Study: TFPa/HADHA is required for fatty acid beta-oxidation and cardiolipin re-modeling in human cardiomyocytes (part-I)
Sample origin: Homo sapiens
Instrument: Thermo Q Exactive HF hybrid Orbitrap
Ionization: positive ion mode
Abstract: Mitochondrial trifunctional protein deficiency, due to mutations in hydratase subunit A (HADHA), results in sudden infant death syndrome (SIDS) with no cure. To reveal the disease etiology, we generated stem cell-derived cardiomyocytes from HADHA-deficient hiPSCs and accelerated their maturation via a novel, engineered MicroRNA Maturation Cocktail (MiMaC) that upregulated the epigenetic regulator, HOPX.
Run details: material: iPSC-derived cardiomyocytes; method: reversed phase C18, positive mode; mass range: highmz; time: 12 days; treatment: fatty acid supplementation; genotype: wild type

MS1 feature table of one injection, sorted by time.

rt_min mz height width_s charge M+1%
5.46 1965.9124 1.3e5 6 2 119
5.46 1580.6504 1.2e5 3 - -
5.47 1963.9269 2.1e5 3 - -
5.47 1958.4216 1.9e5 3 1 147
5.47 1969.4150 1.8e5 2 1 101
5.47 1982.4193 1.7e5 4 1 91
5.47 1564.6428 1.7e5 7 2 169
5.47 1983.9162 1.7e5 4 - -
5.47 1990.9236 1.6e5 4 - -
5.47 1652.1709 1.0e5 3 - -
5.47 1371.8755 7.6e4 2 - -
5.48 1588.6394 2.1e5 4 - -
5.48 1594.6649 1.9e5 4 1 102
5.48 1993.4255 1.5e5 4 2 121
5.48 1976.4170 1.3e5 4 - -
5.48 1645.1042 1.3e5 3 - -
5.48 1565.6349 1.2e5 5 - -
5.48 1987.9027 1.2e5 5 - -
5.48 1582.6654 2.5e5 4 1 65
5.48 1482.0678 1.8e5 4 1 97
5.48 1964.4112 1.8e5 4 - -
5.48 1985.4215 1.8e5 3 1 88
5.48 1606.6639 1.8e5 2 - -
5.48 1985.9115 1.6e5 2 - -
5.48 1573.3159 1.6e5 3 - -
5.48 1609.6507 1.4e5 4 2 230
5.48 1990.3933 1.2e5 4 - -
5.48 1619.6279 1.1e5 3 - -
5.48 1623.6350 1.1e5 3 - -
5.48 1523.0798 8.2e4 4 - -
5.49 1972.9035 1.9e5 5 - -
5.49 1575.6247 1.6e5 6 1 127
5.49 1611.6382 1.5e5 4 2 135
5.49 1613.1404 1.5e5 4 - -
5.49 1370.0948 1.3e5 3 - -
5.49 1635.1406 1.2e5 4 1 89
5.49 1656.1200 1.1e5 3 - -
5.49 1997.3901 9.6e4 4 - -
5.49 1613.6159 9.5e4 5 1 118
5.49 1217.3504 8.1e4 4 - -
5.49 1211.8224 4.0e4 3 - -
5.50 1585.6487 1.6e5 6 - -
5.50 1977.8943 8.6e4 4 1 158
5.50 1624.6166 8.2e4 2 2 232
5.50 1999.3946 5.5e4 3 - -
5.51 1620.0811 1.6e5 3 1 90
5.51 1615.1057 1.5e5 6 1 92
5.51 1629.0841 1.4e5 3 - -
5.51 1975.9020 1.2e5 5 - -
5.51 1952.8976 1.1e5 4 - -
5.51 1568.6472 1.0e5 4 - -
5.51 1992.8996 9.2e4 4 - -
5.51 1979.3958 8.9e4 3 - -
5.51 1649.1266 7.9e4 2 - -
5.51 1620.6223 7.3e4 3 - -
5.51 1986.8828 6.2e4 4 - -
5.51 1442.0548 5.7e4 6 - -
5.52 1589.6212 1.2e5 3 1 105
5.52 1579.6349 1.2e5 3 - -
5.52 1962.8961 1.2e5 2 - -
5.52 1206.3649 1.1e5 5 - -
5.52 1960.4025 1.1e5 5 - -
5.52 1935.8905 1.1e5 2 - -
5.52 1225.8408 9.1e4 2 - -
5.52 1474.0695 8.8e4 4 - -
5.52 1603.6335 8.6e4 4 - -
5.52 1633.1278 8.6e4 3 1 118
5.52 1217.8582 6.9e4 2 2 90
5.52 1982.8909 6.0e4 3 - -
5.52 1215.3462 6.0e4 2 - -
5.52 1647.1166 5.8e4 2 - -
5.52 1231.8570 5.0e4 4 - -
5.52 1476.0809 2.1e5 4 - -
5.52 1624.1167 1.8e5 3 1 108
5.52 1943.3866 1.0e5 3 - -
5.52 1934.4001 9.4e4 4 - -
5.52 1553.6275 7.2e4 4 - -
5.53 1941.9010 1.1e5 4 - -
5.53 1222.8335 6.9e4 3 - -
5.53 1212.3317 6.4e4 3 - -
5.53 1987.3683 4.9e4 4 1 137
5.53 1465.0559 4.8e4 5 - -
5.54 1939.8925 8.8e4 4 - -
5.54 1566.6364 7.5e4 2 - -
5.54 1373.8243 6.0e4 3 - -
5.54 1209.8208 5.6e4 3 - -
5.54 1593.5825 5.1e4 4 - -
5.55 1556.0812 2.2e5 2 1 131
5.55 1453.0931 1.9e5 7 1 51
5.55 1560.6325 1.7e5 3 1 65
5.55 1547.6297 1.5e5 3 1 54
5.55 1490.0529 1.3e5 2 1 100
5.55 1541.6058 1.2e5 3 - -
5.55 1489.1310 1.1e5 3 - -
5.55 1939.4063 1.1e5 3 - -
5.55 1537.6080 1.1e5 2 1 105
5.55 1928.3864 1.1e5 2 - -
5.55 1551.6232 1.0e5 6 - -
5.55 1530.6149 1.0e5 2 1 90
5.55 1971.3941 9.7e4 3 - -
5.55 1926.9030 8.4e4 3 - -
5.55 1554.6027 8.1e4 4 - -
5.55 1925.3842 8.0e4 3 - -
5.55 1301.8036 1.5e5 4 1 68
5.55 1608.2198 1.5e5 4 1 35
5.55 1523.0722 1.3e5 3 - -
5.55 1526.6187 1.1e5 2 - -
5.55 1912.3862 1.1e5 3 - -
5.55 1534.6047 1.1e5 3 - -
5.55 1923.4011 9.5e4 2 - -
5.55 1930.8934 9.4e4 3 - -
5.55 1558.6265 9.0e4 4 - -
5.55 1889.8603 8.4e4 3 - -
5.55 1885.8688 7.9e4 3 - -
5.55 1900.3808 7.5e4 2 - -
5.55 1702.1887 5.1e4 2 - -
5.56 1540.1518 2.0e5 3 - -
5.56 1480.0321 1.8e5 3 1 114
5.56 1502.0092 1.0e5 2 - -
5.56 1528.5989 8.4e4 4 1 108
5.56 1898.8778 6.3e4 3 - -
5.56 1872.8488 4.0e4 3 - -
5.57 1540.5878 8.0e4 4 - -
5.57 1532.5931 7.1e4 3 - -
5.57 1504.5740 6.5e4 2 - -
5.57 1876.3543 6.4e4 3 - -
5.57 1521.5829 5.2e4 4 - -
5.58 1912.8563 1.3e5 4 1 123
5.58 1542.6034 1.3e5 4 - -
5.58 1890.3648 1.1e5 3 1 75
5.58 1877.8471 1.1e5 3 - -
5.58 1508.5786 1.0e5 4 1 64
5.58 1553.0406 9.5e4 4 - -
5.58 1890.8570 9.0e4 5 1 126
5.58 1867.3418 8.6e4 3 - -
5.58 1518.5779 7.6e4 4 1 98
5.58 1886.8541 6.7e4 3 2 128
5.58 1525.5831 6.6e4 5 - -
5.58 1868.8465 5.5e4 2 - -
5.59 1892.8475 2.5e5 3 1 62
5.59 1915.3635 1.7e5 4 1 89
5.59 1913.3595 1.5e5 6 - -
5.59 1567.6123 1.2e5 2 1 77
5.59 1902.3648 1.1e5 6 2 126
5.59 1499.1248 1.1e5 6 - -
5.59 1898.3607 1.1e5 4 1 85
5.59 1948.3728 1.0e5 4 - -
5.59 1958.8711 1.0e5 5 - -
5.59 1578.5941 9.7e4 3 1 80
5.59 1900.8518 8.7e4 4 1 152
5.59 1974.8832 8.1e4 4 - -
5.59 1880.8519 7.4e4 3 2 191
5.59 1973.3652 6.7e4 3 - -
5.59 1883.8679 6.4e4 5 - -
5.59 1593.1081 6.3e4 3 - -
5.59 1884.3531 5.4e4 4 1 172
5.59 1265.8088 5.4e4 3 1 77
5.60 1951.8807 2.0e5 3 - -
5.60 1963.8645 1.1e5 3 - -
5.60 1959.8488 8.5e4 8 - -
5.60 1522.5855 8.0e4 5 - -
5.60 1570.5810 2.3e5 6 - -
5.60 1950.8487 2.2e5 4 - -
5.60 1951.3587 2.2e5 6 - -
5.60 1934.8592 1.9e5 6 1 115
5.60 1492.0697 1.7e5 7 1 120
5.60 1555.5774 1.7e5 5 1 69
5.60 1895.3668 1.7e5 4 - -
5.60 1905.3576 1.4e5 5 2 179
5.60 1568.0906 1.3e5 3 - -
5.60 1563.5614 9.7e4 3 - -
5.60 1969.8345 9.3e4 4 - -
5.60 1582.5689 6.3e4 4 - -
5.61 1482.0901 2.2e5 3 1 75
5.61 1915.8677 1.9e5 7 1 133
5.61 1443.0427 1.5e5 5 - -
5.61 1543.5903 1.1e5 8 1 119
5.61 1566.5708 1.1e5 5 - -
5.61 1961.3345 1.1e5 4 1 120
5.61 1961.8469 1.1e5 7 2 122
5.61 1596.0321 1.0e5 5 1 87
5.61 1899.8643 9.4e4 5 - -
5.61 1551.5734 9.2e4 3 - -
5.61 1465.1021 7.6e4 2 - -
5.61 1537.5363 7.1e4 2 - -
5.61 1590.0171 7.1e4 2 1 41
5.63 1946.8461 2.4e5 6 1 86
5.63 1569.0720 2.3e5 5 2 134
5.63 1535.5992 2.2e5 4 1 74
5.63 1964.3491 2.2e5 6 - -
5.63 1947.3408 2.1e5 4 - -
5.63 1560.5932 1.8e5 5 - -
5.63 1548.5926 1.8e5 5 - -
5.63 1896.3670 1.6e5 6 1 81
5.63 1950.3493 1.5e5 7 - -
5.63 1571.0897 1.5e5 5 - -
5.63 1958.3417 1.4e5 4 - -
5.63 1606.1832 1.2e5 3 - -
5.63 1630.1860 1.2e5 3 1 65
5.63 1978.8549 1.1e5 4 - -
5.63 1960.3459 8.5e4 5 2 122
5.63 1562.5661 7.4e4 2 - -
5.63 1574.5491 5.8e4 3 - -
5.63 1634.1287 4.2e4 5 - -
5.64 1966.3591 1.6e5 6 1 71
5.64 1937.8555 1.3e5 3 2 179
5.64 1550.5772 9.8e4 4 - -
5.64 1980.3536 8.4e4 5 - -
5.65 1973.8445 6.1e4 6 2 132
5.65 1466.0311 3.2e4 2 - -
5.65 1962.8486 1.2e5 3 1 129
5.65 1561.5819 7.5e4 5 - -
5.65 1598.0375 5.5e4 4 - -
5.66 1602.0397 2.3e5 5 1 94
5.66 1952.3630 2.3e5 6 - -
5.66 1578.0438 1.9e5 3 1 95
5.66 1965.3575 1.8e5 6 - -
5.66 1545.0865 1.7e5 2 - -
5.66 1606.0811 1.6e5 5 - -
5.66 1946.3485 1.5e5 5 - -
5.66 1545.5885 1.5e5 3 2 185
5.66 1571.5925 1.5e5 3 2 108
5.66 1963.3522 1.3e5 3 - -
5.66 1926.3687 1.2e5 2 - -
5.66 1967.3711 1.2e5 8 - -
5.66 1568.0703 1.2e5 2 2 133
5.66 1554.5815 1.1e5 6 - -
5.66 1968.8553 1.1e5 6 1 60
5.66 1533.6002 1.0e5 2 - -
5.66 1970.3577 7.6e4 3 1 82
5.66 1971.8487 7.4e4 5 - -
5.66 1525.0984 7.4e4 3 - -
5.66 1579.5789 7.3e4 7 - -
5.66 1565.5667 6.5e4 4 - -
5.66 1576.5672 6.1e4 3 - -
5.66 1630.0911 5.4e4 2 - -
5.66 1986.8471 5.3e4 3 1 101
5.66 1989.8457 4.9e4 3 2 131
5.66 1587.5515 4.8e4 4 - -
5.66 1506.1773 1.8e5 2 1 54
5.66 1581.5861 8.4e4 3 1 103
5.66 1628.0598 6.0e4 2 - -
5.66 1986.3388 6.0e4 4 - -
5.66 1591.5664 5.9e4 3 1 78
5.66 1981.8542 5.2e4 2 1 67
5.66 1595.5955 3.9e4 3 - -
5.66 1633.1140 3.7e4 2 - -
5.66 1373.8086 3.6e4 2 - -
5.67 1795.2288 4.0e4 2 1 120
5.67 1996.3488 3.2e4 2 - -
5.68 1492.1658 8.7e4 2 - -
5.68 1600.1237 6.6e4 4 - -
5.68 1421.9495 6.1e4 2 - -
5.68 1555.5994 5.9e4 4 - -
5.68 1984.8510 3.2e4 6 - -
5.69 1307.7960 1.8e5 3 1 83
5.69 1480.1731 1.2e5 3 1 99
5.69 1541.5923 6.7e4 5 - -
5.69 1301.7826 5.9e4 4 1 77
5.69 1804.2180 4.2e4 3 - -
5.69 1795.7306 3.7e4 2 2 128
5.69 1804.7230 3.5e4 2 - -
5.69 1579.1589 2.5e5 4 - -
5.69 1540.0724 1.9e5 6 1 120
5.69 1609.1315 1.2e5 7 - -
5.69 1514.6067 7.7e4 2 - -
5.69 1564.6183 6.8e4 3 1 84
5.69 1402.9570 6.5e4 2 - -
5.69 1800.7203 5.7e4 2 - -
5.69 1972.3703 5.1e4 7 - -
5.69 1808.2247 5.1e4 3 - -
5.69 1792.7195 4.8e4 3 2 117
5.69 1780.7237 4.7e4 3 - -
5.69 1507.6099 4.5e4 4 1 92
5.71 1626.2324 2.4e5 4 - -
5.71 1928.8935 1.4e5 6 - -
5.71 1516.0869 1.3e5 4 1 112
5.71 1518.6022 1.2e5 4 - -
5.71 1882.8782 1.0e5 5 - -
5.71 1946.3808 9.5e4 6 - -
5.71 1609.2356 9.0e4 4 - -
5.71 1783.2314 8.6e4 4 - -
5.71 1981.3585 8.2e4 8 1 106
5.71 1778.7246 7.7e4 3 - -
5.71 1562.0477 7.5e4 3 - -
5.71 1576.1914 6.9e4 2 - -
5.71 1939.3805 6.9e4 6 1 143
5.71 1406.4535 4.9e4 4 - -
5.71 1788.7239 4.8e4 2 2 139
5.71 1780.2228 4.8e4 4 - -
5.71 1802.2200 4.6e4 4 - -
5.71 1777.2208 4.4e4 3 - -
5.71 1503.6255 3.8e4 3 - -
5.71 1417.4427 3.7e4 4 2 138
5.71 1770.7305 3.6e4 3 1 138
5.71 1543.6156 6.9e4 6 - -
5.71 1575.6052 4.6e4 6 - -
5.72 1219.8054 1.3e5 5 1 82
5.72 1925.8814 1.1e5 6 - -
5.72 1593.1224 8.4e4 4 - -
5.73 1582.2140 2.5e5 4 1 95
5.73 1898.3718 2.4e5 4 2 123
5.73 1887.8844 2.4e5 3 1 68
5.73 1522.5947 1.9e5 4 1 150
5.73 1608.2303 1.9e5 4 - -
5.73 1911.8820 1.9e5 4 1 72
5.73 1921.3744 1.8e5 4 - -
5.73 1907.3736 1.8e5 4 1 97
5.73 1921.8789 1.8e5 5 - -
5.73 1913.3648 1.7e5 5 1 117
5.73 1923.3763 1.4e5 5 1 90
5.73 1556.6235 1.3e5 4 1 72
5.73 1883.8821 1.2e5 3 1 82
5.73 1929.8903 1.1e5 4 - -
5.73 1627.2365 1.0e5 3 - -
5.73 1937.3886 9.6e4 6 1 83
5.73 1446.1289 7.8e4 3 1 61
5.73 1879.8870 7.0e4 3 1 94
5.73 1882.3738 6.2e4 3 1 162
5.73 1634.2452 4.8e4 4 - -
5.73 1781.7256 4.8e4 4 2 149
5.73 1875.8824 4.8e4 2 - -
5.73 1641.2030 4.4e4 2 - -
5.73 1777.7238 4.1e4 3 - -
5.73 1877.8693 3.7e4 2 2 121
5.73 1891.3827 2.2e5 3 1 101
5.73 1906.8752 2.1e5 4 - -
5.73 1919.3804 1.9e5 4 - -
5.73 1933.3935 1.8e5 4 - -
5.73 1908.8715 1.8e5 4 1 131
5.73 1572.1910 1.7e5 4 1 117
5.73 1537.5884 1.5e5 4 1 94
5.73 1931.8911 1.5e5 5 1 118
5.73 1531.6069 1.2e5 6 1 68
5.73 1515.6019 1.1e5 5 1 70
5.73 1519.6096 1.1e5 4 1 57
5.73 1563.1640 1.0e5 1 - -
5.73 1505.3343 1.0e5 3 - -
5.73 1552.6139 9.5e4 6 1 85
5.73 1548.5898 8.8e4 5 - -
5.73 1510.6074 8.7e4 6 1 92
5.73 1547.6168 7.9e4 6 - -
5.73 1572.6070 7.7e4 7 - -
5.73 1782.7323 7.5e4 5 - -
5.73 1427.0443 7.1e4 3 1 102
5.73 1540.5966 6.7e4 5 1 74
5.73 1602.1276 6.3e4 2 - -
5.73 1453.0736 6.1e4 3 - -
5.73 1769.2261 6.0e4 3 - -
5.73 1880.3765 5.0e4 3 2 130
5.73 1632.2245 5.0e4 2 - -
5.73 1562.5865 4.8e4 4 - -
5.73 1874.3712 4.6e4 1 - -
5.73 1566.6228 4.2e4 3 - -
5.74 1563.0560 6.3e4 3 - -
5.74 1650.2371 5.1e4 3 1 104
5.75 1584.2237 1.8e5 4 1 75
5.75 1923.8819 1.8e5 5 1 76
5.75 1954.8813 1.1e5 6 - -
5.75 1536.6214 8.9e4 3 - -
5.75 1948.8862 8.1e4 4 2 125
5.75 1513.5906 7.6e4 6 1 65
5.75 1938.8647 7.1e4 4 - -
5.75 1589.5827 3.7e4 3 - -
5.75 1449.0292 2.9e4 3 - -
5.75 1524.6154 1.5e5 3 - -
5.75 1501.0782 1.5e5 4 1 80
5.75 1912.3788 1.3e5 6 - -
5.75 1546.5874 9.8e4 4 - -
5.75 1934.8852 8.6e4 7 1 147
5.75 1958.3749 8.1e4 3 2 132
5.75 1571.6113 8.0e4 3 - -
5.75 1947.3818 7.8e4 6 1 128
5.75 1542.5908 7.5e4 8 1 143
5.75 1567.6161 7.3e4 5 1 98
5.75 1953.3905 6.0e4 3 - -
5.75 1960.8741 5.7e4 7 1 108
5.75 1561.5948 5.7e4 5 - -
5.75 1968.3740 5.3e4 3 - -
5.75 1962.3681 4.4e4 2 2 161
5.76 1570.0464 1.7e5 4 1 86
5.76 1612.1628 1.6e5 5 - -
5.76 1539.5997 1.2e5 6 - -
5.76 1957.8755 8.7e4 6 1 124
5.76 1582.6057 7.8e4 3 1 80
5.76 1960.3911 7.3e4 3 - -
5.76 1559.1187 7.3e4 6 - -
5.76 1974.3653 6.6e4 2 - -
5.76 1550.5862 6.5e4 3 2 268
5.76 1614.1711 6.2e4 3 - -
5.76 1968.8907 6.1e4 4 1 88
5.76 1590.6073 6.0e4 4 1 82
5.76 1576.6171 5.7e4 2 - -
5.76 1951.3769 5.6e4 3 2 178
5.76 1966.8847 5.3e4 3 - -
5.76 1579.6140 5.2e4 2 1 114
5.76 1684.1725 4.9e4 4 1 118
5.76 1976.8844 4.4e4 4 1 149
5.76 1985.3573 4.2e4 3 1 90
5.76 1598.6092 4.0e4 3 - -
